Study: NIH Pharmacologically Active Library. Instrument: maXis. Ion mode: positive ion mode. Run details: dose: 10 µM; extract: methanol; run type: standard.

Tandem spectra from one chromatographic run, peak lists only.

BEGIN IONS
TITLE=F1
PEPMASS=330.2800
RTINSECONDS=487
330.2786 100
314.2467 40
315.2729 19
187.1380 17
245.1702 17
146.9373 16
158.0976 15
160.1060 15
315.2093 15
229.1316 15
300.2629 15
288.2285 14
124.0866 14
228.1264 14
171.1135 14
116.9273 13
123.0732 13
132.0824 13
120.0536 13
233.1501 13
310.2184 13
196.1196 13
256.1567 13
129.0055 13
134.9503 12
137.0859 12
144.1065 12
168.9282 12
230.1416 12
107.0839 12
108.9208 12
226.1077 12
248.1919 12
312.2374 12
232.1119 11
240.2655 11
END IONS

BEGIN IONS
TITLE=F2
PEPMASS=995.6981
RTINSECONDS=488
537.3928 100
538.3950 33
539.3953 14
481.2822 8
END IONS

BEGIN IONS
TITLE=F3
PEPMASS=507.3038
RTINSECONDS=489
505.3328 100
265.0621 77
239.2067 49
321.1212 43
505.4212 43
465.3072 38
450.2706 36
467.3123 33
469.3604 33
189.0186 33
377.1845 31
378.2042 31
107.9653 30
142.9335 30
298.1252 30
393.2329 30
225.1631 30
168.1196 29
319.2047 28
393.2013 28
266.0607 28
344.3386 27
399.3943 27
415.4069 27
459.4736 27
111.0374 26
278.8581 26
363.2884 26
477.7283 26
104.9669 26
192.9772 26
491.4817 25
END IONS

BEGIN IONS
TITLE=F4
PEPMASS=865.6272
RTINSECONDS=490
865.6201 100
133.0909 19
469.3388 16
362.9091 16
466.7853 16
608.4219 16
375.2557 14
202.1641 14
471.7739 14
410.2306 14
489.6698 14
506.2986 14
537.3737 13
531.4413 13
351.2612 13
739.0529 13
167.8978 12
211.1190 12
437.0316 12
98.9503 12
297.1946 12
374.2963 12
405.3551 12
482.3596 12
489.9693 12
581.8393 11
190.1590 11
185.1071 11
589.8605 11
226.9467 10
863.4954 10
160.1364 10
371.0917 10
373.2804 10
493.4118 10
619.3153 10
END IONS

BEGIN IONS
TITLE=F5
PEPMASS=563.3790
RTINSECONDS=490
563.3759 100
561.3923 27
523.3871 25
117.0867 18
561.8448 17
252.8831 17
518.4448 16
541.9590 16
561.5051 16
158.9598 16
108.0791 16
473.3012 16
247.1272 15
119.0830 14
194.9369 14
227.1116 14
264.2636 14
326.0724 14
129.9796 14
379.1872 14
329.3224 13
329.2321 13
452.3044 13
241.9636 13
171.1188 12
369.2153 12
301.1502 12
520.3591 12
526.2965 12
282.0781 12
291.8863 12
292.2231 12
409.1267 12
449.2448 12
502.3563 12
513.9769 12
END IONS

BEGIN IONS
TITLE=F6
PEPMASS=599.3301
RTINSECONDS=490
597.4139 100
168.9645 62
453.2698 62
159.1053 60
447.7736 60
320.1939 58
321.2169 58
597.3092 58
470.4345 57
597.0217 57
158.9572 56
436.9232 56
307.8777 55
597.4876 55
242.1926 53
189.1611 52
219.1763 52
499.3761 52
580.5179 52
596.5922 52
175.1387 51
430.7173 51
467.3357 51
512.3806 51
295.7927 49
309.1992 48
328.1674 48
470.3611 48
531.3723 48
233.8893 47
411.1864 47
END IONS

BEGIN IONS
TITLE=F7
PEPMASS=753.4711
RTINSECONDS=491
753.4665 100
709.3742 35
711.3718 25
710.3788 18
750.5051 16
712.3827 16
750.0340 14
694.3677 13
694.3152 13
447.0873 13
451.4284 13
632.4507 13
749.4727 12
177.1119 12
750.1866 12
622.7276 11
601.4067 11
749.9883 11
437.2852 11
655.3048 11
722.4808 11
94.0701 10
117.0910 10
637.4309 10
692.8370 10
448.8018 10
751.4379 10
328.1133 10
353.1886 10
366.8020 10
706.7530 10
711.4648 10
441.2106 9
614.3964 9
639.2866 9
403.1819 9
END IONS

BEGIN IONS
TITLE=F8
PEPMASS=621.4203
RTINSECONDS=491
621.4183 100
242.9586 45
619.4023 43
240.9591 34
311.2937 29
399.1329 27
222.9435 26
411.1418 25
579.3261 25
581.3475 24
144.9345 20
400.1861 20
577.3179 18
578.3532 18
537.3912 17
281.9844 17
453.1385 17
619.7361 17
222.1448 16
278.7916 16
223.9521 16
340.3490 16
546.4907 16
618.3788 16
412.1839 16
447.3062 16
455.1859 16
136.1113 15
251.1389 15
498.3091 15
618.4737 15
168.9413 15
239.0988 15
551.4213 15
109.1016 15
182.9146 15
END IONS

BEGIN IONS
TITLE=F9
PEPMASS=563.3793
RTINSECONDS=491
563.3757 100
561.3952 29
371.2373 18
270.1099 17
463.3984 15
526.3420 15
93.0670 14
109.1058 12
273.1705 12
560.5197 12
239.2466 12
175.9536 12
259.2177 12
308.1257 12
209.9378 11
252.8735 11
363.1555 11
158.9598 11
256.2333 11
515.2094 11
269.8613 11
521.3821 11
107.0840 10
157.0957 10
184.8850 10
454.3765 10
114.0802 10
185.1449 10
310.2992 10
357.1497 10
497.3410 10
181.1155 10
520.7404 9
525.4200 9
333.2747 9
389.2447 9
END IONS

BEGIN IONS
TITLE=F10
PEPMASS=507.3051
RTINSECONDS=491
507.3005 100
505.3352 63
315.0010 29
157.0832 27
191.1758 25
144.0708 23
197.1468 23
287.1764 23
272.1287 21
226.9586 21
125.8645 21
130.0703 21
232.1029 20
449.2151 20
134.1239 20
203.0848 19
291.0095 19
425.1547 19
377.1859 18
505.4448 18
269.0217 17
469.3509 17
465.3118 17
467.3271 17
146.0845 16
223.1337 16
463.2956 16
121.0962 16
190.1287 16
466.3251 16
485.3409 16
171.0641 15
174.1287 15
373.2880 15
391.2814 15
END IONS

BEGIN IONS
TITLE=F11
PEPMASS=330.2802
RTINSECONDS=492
330.2754 100
314.2459 47
315.2503 14
202.1169 5
245.1741 4
298.2159 4
230.1532 4
300.2333 3
232.1772 3
299.2249 3
240.2673 3
188.1029 3
231.1644 3
96.8645 3
125.8598 3
140.0637 3
194.0649 3
176.1065 3
144.0777 2
174.0974 2
314.1003 2
193.0669 2
278.1401 2
291.1992 2
120.0818 2
228.1773 2
151.1971 2
217.1416 2
287.1040 2
184.1169 2
175.0884 2
203.1526 2
219.1612 2
227.1532 2
255.0363 2
258.1812 2
END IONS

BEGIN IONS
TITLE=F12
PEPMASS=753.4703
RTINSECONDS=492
753.4631 100
709.3766 32
711.3778 27
710.3916 25
693.3203 20
601.3704 19
750.4829 17
712.3683 16
709.2463 14
181.0429 14
585.2759 14
439.2012 13
750.9761 13
334.0704 13
393.1019 12
526.1859 12
202.1099 11
314.9263 11
750.0656 11
94.0641 11
255.1508 11
562.3770 11
695.3529 11
749.5096 11
237.1114 11
270.0833 11
470.1619 11
158.9620 10
174.0943 10
477.3055 10
569.3892 10
682.4548 10
749.9620 10
129.9907 10
281.1690 10
507.1848 10
END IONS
